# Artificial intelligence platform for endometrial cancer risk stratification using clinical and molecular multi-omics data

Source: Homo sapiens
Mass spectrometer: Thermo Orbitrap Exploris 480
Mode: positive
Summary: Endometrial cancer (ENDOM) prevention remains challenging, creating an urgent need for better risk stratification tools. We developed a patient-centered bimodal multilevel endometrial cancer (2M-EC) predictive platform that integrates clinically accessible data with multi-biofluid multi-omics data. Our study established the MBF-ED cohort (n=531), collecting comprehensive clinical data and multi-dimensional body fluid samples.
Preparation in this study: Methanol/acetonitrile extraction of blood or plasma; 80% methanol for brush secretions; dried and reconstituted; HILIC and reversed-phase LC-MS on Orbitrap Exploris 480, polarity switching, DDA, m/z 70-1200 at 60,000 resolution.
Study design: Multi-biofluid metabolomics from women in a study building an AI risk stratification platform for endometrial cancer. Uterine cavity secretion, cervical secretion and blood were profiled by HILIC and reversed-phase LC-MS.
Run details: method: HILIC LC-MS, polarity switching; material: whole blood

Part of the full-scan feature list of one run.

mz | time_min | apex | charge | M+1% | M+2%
796.583 | 2.65 | 7.0e6 | 1 | 65 | -
806.569 | 2.66 | 6.5e8 | 1 | 50 | -
812.611 | 2.66 | 5.2e7 | 1 | 36 | -
768.590 | 2.66 | 5.1e7 | 1 | 48 | -
804.552 | 2.66 | 3.5e7 | 1 | 58 | -
89.619 | 2.66 | 2.4e7 | - | - | -
89.731 | 2.66 | 1.3e7 | - | - | -
89.843 | 2.66 | 7.7e6 | - | - | -
782.569 | 2.69 | 1.0e9 | 1 | 51 | -
86.953 | 2.69 | 3.8e7 | - | - | -
87.064 | 2.69 | 2.0e7 | - | - | -
742.574 | 2.69 | 1.7e7 | 1 | 39 | -
778.537 | 2.69 | 7.6e6 | 1 | 64 | -
784.583 | 2.70 | 4.6e8 | 1 | 41 | -
786.599 | 2.70 | 2.7e8 | 1 | 45 | 13
780.553 | 2.70 | 1.3e8 | 1 | 50 | -
230.248 | 2.70 | 3.7e7 | 1 | 17 | -
84.286 | 2.70 | 2.2e7 | - | - | -
87.177 | 2.70 | 1.4e7 | - | - | -
770.603 | 2.70 | 1.3e7 | 1 | 33 | -
424.342 | 2.70 | 1.3e7 | 1 | 32 | -
87.401 | 2.70 | 9.6e6 | - | - | -
87.288 | 2.70 | 7.0e6 | - | - | -
84.286 | 2.74 | 3.9e7 | - | - | -
84.398 | 2.74 | 1.9e7 | - | - | -
789.613 | 2.74 | 8.9e6 | 1 | 23 | -
184.073 | 2.76 | 6.8e7 | 1 | 5 | -
754.538 | 2.76 | 1.1e7 | 1 | 45 | -
758.569 | 2.77 | 1.3e9 | 1 | 46 | 20
756.553 | 2.77 | 8.1e7 | 1 | 47 | -
84.286 | 2.77 | 5.1e7 | - | - | -
84.398 | 2.77 | 2.4e7 | - | - | -
772.583 | 2.77 | 1.2e7 | 1 | 56 | 25
744.590 | 2.77 | 9.6e6 | 1 | 41 | 27
400.342 | 2.77 | 8.3e6 | 1 | 31 | -
130.159 | 2.79 | 2.2e7 | 1 | 9 | -
744.553 | 2.80 | 1.1e7 | 1 | 45 | -
732.553 | 2.81 | 2.4e7 | 1 | 43 | 22
730.538 | 2.81 | 2.3e7 | 1 | 41 | -
210.134 | 2.81 | 1.5e7 | 1 | 9 | -
113.035 | 2.82 | 1.1e7 | - | - | -
202.217 | 2.82 | 7.5e6 | 1 | 13 | -
257.114 | 2.87 | 8.2e6 | 1 | 14 | -
137.046 | 2.89 | 9.4e8 | 1 | 6 | -
138.043 | 2.89 | 1.6e7 | 1 | 6 | -
159.028 | 2.90 | 8.2e6 | 1 | 7 | -
115.063 | 2.92 | 1.4e7 | - | - | -
86.071 | 2.93 | 1.4e7 | - | - | -
250.105 | 2.93 | 8.1e6 | - | - | -
115.070 | 2.94 | 7.9e7 | - | - | -
114.062 | 2.94 | 3.3e7 | - | - | -
137.042 | 2.94 | 1.2e7 | - | - | -
137.040 | 2.94 | 9.0e6 | - | - | -
115.063 | 2.97 | 2.5e7 | 1 | 5 | -
86.071 | 2.97 | 1.5e7 | 1 | 6 | -
114.066 | 2.98 | 2.0e9 | 1 | 5 | -
227.125 | 2.98 | 2.8e7 | 1 | 8 | -
136.048 | 2.98 | 1.2e7 | - | - | -
86.071 | 3.02 | 1.1e7 | - | - | -
426.358 | 3.15 | 2.1e7 | 1 | 26 | -
424.342 | 3.19 | 2.0e7 | 1 | 29 | -
400.342 | 3.21 | 1.1e7 | 1 | 27 | -
426.358 | 3.29 | 4.3e7 | 1 | 29 | -
370.295 | 3.30 | 1.0e7 | 1 | 21 | -
166.072 | 3.31 | 8.6e6 | 1 | 7 | -
424.342 | 3.32 | 3.9e7 | 1 | 28 | -
400.342 | 3.33 | 2.4e7 | 1 | 25 | 4
331.205 | 3.36 | 1.0e7 | 1 | 16 | 4
701.559 | 3.36 | 8.4e6 | 1 | 42 | -
398.326 | 3.37 | 8.4e6 | 1 | 26 | -
370.295 | 3.42 | 1.8e7 | 1 | 24 | -
480.345 | 3.45 | 2.1e7 | - | - | -
701.559 | 3.45 | 1.7e7 | - | - | -
368.279 | 3.45 | 1.5e7 | 1 | 23 | -
703.573 | 3.49 | 8.7e6 | 1 | 44 | -
702.562 | 3.49 | 8.5e6 | - | - | -
344.280 | 3.51 | 1.3e7 | 1 | 28 | -
569.343 | 3.52 | 2.6e7 | - | - | -
342.264 | 3.53 | 1.5e7 | 1 | 23 | -
367.140 | 3.53 | 7.1e6 | - | - | -
548.371 | 3.54 | 1.4e7 | - | - | -
524.371 | 3.55 | 1.1e9 | 1 | 30 | 5
480.345 | 3.55 | 6.5e7 | 1 | 28 | -
506.360 | 3.55 | 1.9e7 | - | - | -
317.251 | 3.55 | 8.9e6 | - | - | -
522.355 | 3.56 | 6.0e8 | 1 | 30 | -
504.345 | 3.56 | 6.9e6 | 1 | 32 | -
208.133 | 3.58 | 2.8e7 | 1 | 16 | -
328.248 | 3.58 | 7.9e6 | - | - | -
184.073 | 3.59 | 1.7e8 | 1 | 5 | -
572.371 | 3.59 | 1.1e7 | 1 | 33 | -
558.295 | 3.59 | 7.5e6 | - | - | -
1015.671 | 3.60 | 1.3e8 | 1 | 54 | -
502.329 | 3.60 | 1.0e7 | - | - | -
991.671 | 3.61 | 2.1e8 | 1 | 61 | 16
1039.671 | 3.61 | 4.1e7 | 1 | 60 | -
1063.671 | 3.61 | 1.4e7 | 1 | 75 | -
550.386 | 3.61 | 1.3e7 | 1 | 37 | -
110.186 | 3.61 | 8.7e6 | - | - | -
86.097 | 3.61 | 7.4e6 | - | - | -
